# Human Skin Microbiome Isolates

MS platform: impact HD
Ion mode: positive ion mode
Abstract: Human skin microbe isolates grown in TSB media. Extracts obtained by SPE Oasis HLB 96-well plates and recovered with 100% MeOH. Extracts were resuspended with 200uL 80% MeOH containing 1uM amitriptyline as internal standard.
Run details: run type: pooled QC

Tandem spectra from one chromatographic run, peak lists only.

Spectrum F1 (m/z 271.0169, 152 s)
64.9991	5
80.0134	3
92.0149	47
93.0187	4
108.0124	100
109.0155	4
110.0281	8
115.9967	13
155.9856	64
156.9885	3

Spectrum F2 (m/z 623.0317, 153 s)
289.9296	7
331.9431	11
351.9501	8
393.9630	23
413.9700	13
415.9653	12
455.9821	20
457.9765	6
475.9890	22
477.9844	38
540.0035	100
541.0057	10
558.0146	32
623.0313	91

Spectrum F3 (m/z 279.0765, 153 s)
92.0146	25
95.0263	5
107.0286	3
108.0125	62
122.0412	9
123.0477	3
124.0573	100
125.0596	5
155.9858	50
186.0110	29
204.0231	61
205.0261	3
213.0941	24
279.0765	13

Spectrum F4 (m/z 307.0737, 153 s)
92.9992	20
96.0348	15
108.0130	15
120.0143	60
123.0485	69
124.0571	100
136.0111	37
148.0242	28
183.9832	40
186.0103	34
204.0228	75
213.0936	23
241.0916	65
307.0727	74

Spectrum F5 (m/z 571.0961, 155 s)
204.0223	3
226.0067	3
279.0765	10
292.9996	14
294.0024	2
301.0595	100
302.0624	17
303.0593	5
344.9906	2
363.0015	4

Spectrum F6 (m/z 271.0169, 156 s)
64.9992	4
80.0130	3
92.0149	51
93.0179	2
108.0124	100
109.0159	4
110.0283	6
115.9968	13
155.9856	65
156.9883	3

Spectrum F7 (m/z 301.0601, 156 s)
108.0123	6
112.0583	5
115.9990	8
124.0576	7
130.9753	5
145.0333	22
146.0440	5
148.9867	7
155.9851	8
164.9588	9
207.9964	6
226.0075	12
279.0696	9
301.0598	100

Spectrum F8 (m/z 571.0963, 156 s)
124.0576	2
155.9865	2
204.0243	3
226.0067	4
279.0763	9
293.0003	14
301.0600	100
302.0626	18
303.0578	5
344.9896	3
363.0021	4

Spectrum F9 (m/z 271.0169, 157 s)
64.9995	5
80.0125	3
92.0148	51
93.0183	3
108.0124	100
109.0153	4
110.0284	7
115.9966	13
155.9857	71
156.9889	3
157.9831	2

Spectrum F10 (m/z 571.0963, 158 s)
155.9863	2
204.0230	3
226.0065	3
279.0761	9
280.0796	2
293.0000	17
294.0014	2
301.0600	100
302.0625	16
303.0586	5
344.9899	4
363.0006	4

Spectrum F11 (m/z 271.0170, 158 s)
64.9992	5
80.0127	3
92.0149	55
93.0184	3
108.0125	100
109.0162	5
110.0287	7
115.9972	13
155.9859	58
156.9893	3
157.9827	2

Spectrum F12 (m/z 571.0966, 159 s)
155.9858	4
204.0260	2
226.0081	3
271.0268	2
279.0764	11
280.0749	3
293.0011	16
301.0594	100
302.0604	21
303.0590	7
311.0103	2
344.9898	4
363.0030	4
365.0003	3

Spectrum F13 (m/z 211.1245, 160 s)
70.0264	47
86.0613	14
98.0262	43
114.0601	24
122.9933	19
138.1001	49
153.0408	16
154.0480	100
155.1289	15
166.9992	7
183.1265	28
197.1061	7
209.1096	8
211.1253	54

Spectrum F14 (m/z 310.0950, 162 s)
98.9414	3
130.9737	5
182.0378	9
183.0402	3
210.0352	35
210.0714	24
211.0392	6
211.0776	3
236.0546	3
238.0691	100
239.0722	13
282.0622	63
283.0646	9
310.0954	59

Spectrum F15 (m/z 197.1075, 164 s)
70.0269	48
72.0422	15
92.9868	7
98.0260	29
98.9413	19
100.0426	11
124.0817	59
124.9879	9
132.9292	11
141.1120	15
153.0405	17
154.0476	100
169.1087	20
197.1077	27

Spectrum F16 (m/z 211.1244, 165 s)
70.0265	76
86.0615	20
98.0266	66
104.9793	12
114.0601	48
122.9941	30
127.0576	16
134.9975	13
138.1001	92
153.0406	18
154.0480	100
155.1302	12
183.1266	44
211.1241	90

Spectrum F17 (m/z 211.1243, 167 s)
70.0264	74
86.0603	21
92.9867	9
98.0267	54
114.0603	30
116.9830	9
122.9933	14
134.9948	10
138.0999	78
153.0403	16
154.0477	100
155.1276	10
183.1268	45
211.1233	84

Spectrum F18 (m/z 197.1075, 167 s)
70.0263	46
72.0431	10
98.0262	33
98.9416	21
111.9954	11
114.9170	7
124.0822	54
132.9286	12
141.1110	19
150.9420	17
153.0410	14
154.0482	100
169.1093	26
197.1066	36

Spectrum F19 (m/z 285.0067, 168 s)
64.9995	6
80.0132	3
92.0150	48
93.0185	2
108.0124	100
109.0156	4
110.0284	6
129.9877	10
131.9855	2
155.9857	74
156.9884	3
157.9825	3

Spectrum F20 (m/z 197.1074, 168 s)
70.0263	29
72.0418	12
98.0270	25
98.9414	18
100.0419	11
124.0837	33
124.9894	21
132.9294	22
141.1100	22
150.9424	10
153.0396	13
154.0479	100
169.1101	20
197.1059	38

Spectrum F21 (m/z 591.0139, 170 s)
108.0116	4
155.9860	20
285.0062	13
287.0034	5
306.9898	100
307.9930	15
308.9875	35
309.9871	4
322.9559	5
325.0029	5
358.9807	13
360.9757	6
376.9919	16
378.9880	6

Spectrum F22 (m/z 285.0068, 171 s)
64.9992	5
80.0129	3
92.0150	49
93.0186	3
108.0125	100
109.0157	6
110.0283	7
129.9880	10
131.9848	3
155.9858	73
156.9890	3
157.9827	2

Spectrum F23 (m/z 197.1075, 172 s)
70.0263	39
72.0421	15
98.0271	45
98.9424	13
100.0434	8
124.0821	32
124.9897	8
132.9303	10
141.1110	20
150.9429	8
153.0389	22
154.0480	100
169.1099	26
197.1064	27

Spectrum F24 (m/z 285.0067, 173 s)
64.9992	6
80.0126	3
92.0149	49
93.0186	3
108.0124	100
109.0156	4
110.0282	7
129.9878	9
131.9848	3
155.9856	62
156.9882	3
157.9830	2

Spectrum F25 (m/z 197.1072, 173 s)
70.0261	26
98.0267	25
98.9418	6
109.0565	6
116.9561	11
124.0829	36
124.9892	8
132.9292	10
141.1119	8
150.9417	9
153.0389	14
154.0480	100
169.1095	32
197.1067	31

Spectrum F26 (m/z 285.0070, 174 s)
64.9994	5
92.0151	51
93.0189	4
98.9415	4
108.0125	100
109.0156	7
110.0280	8
129.9876	8
130.9727	18
148.9858	13
155.9859	55
166.9983	6
191.0011	3
209.0142	3

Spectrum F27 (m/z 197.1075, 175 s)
70.0268	35
72.0435	9
98.0265	44
98.9411	5
100.0401	5
124.0816	50
124.9883	7
132.9283	16
141.1111	17
153.0387	17
154.0476	100
166.9986	6
169.1095	26
197.1075	39

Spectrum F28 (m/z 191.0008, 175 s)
98.9417	40
114.9714	7
116.9553	16
130.9729	16
132.9851	21
134.9668	13
148.9854	22
149.0186	14
150.9969	48
151.9976	8
166.9995	14
167.0328	13
169.0099	100
171.0066	11

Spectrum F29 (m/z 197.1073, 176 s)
70.0258	43
72.0423	8
98.0260	34
98.9418	11
116.9538	7
124.0826	46
124.9898	9
132.9315	10
141.1119	11
150.9408	12
153.0401	24
154.0479	100
169.1093	36
197.1069	35

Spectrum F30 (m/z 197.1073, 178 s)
70.0265	40
72.0428	15
98.0264	32
98.9422	15
100.0429	14
111.9963	9
124.0821	47
124.9896	12
141.1112	16
153.0405	26
154.0475	100
155.0529	11
169.1098	34
197.1065	36
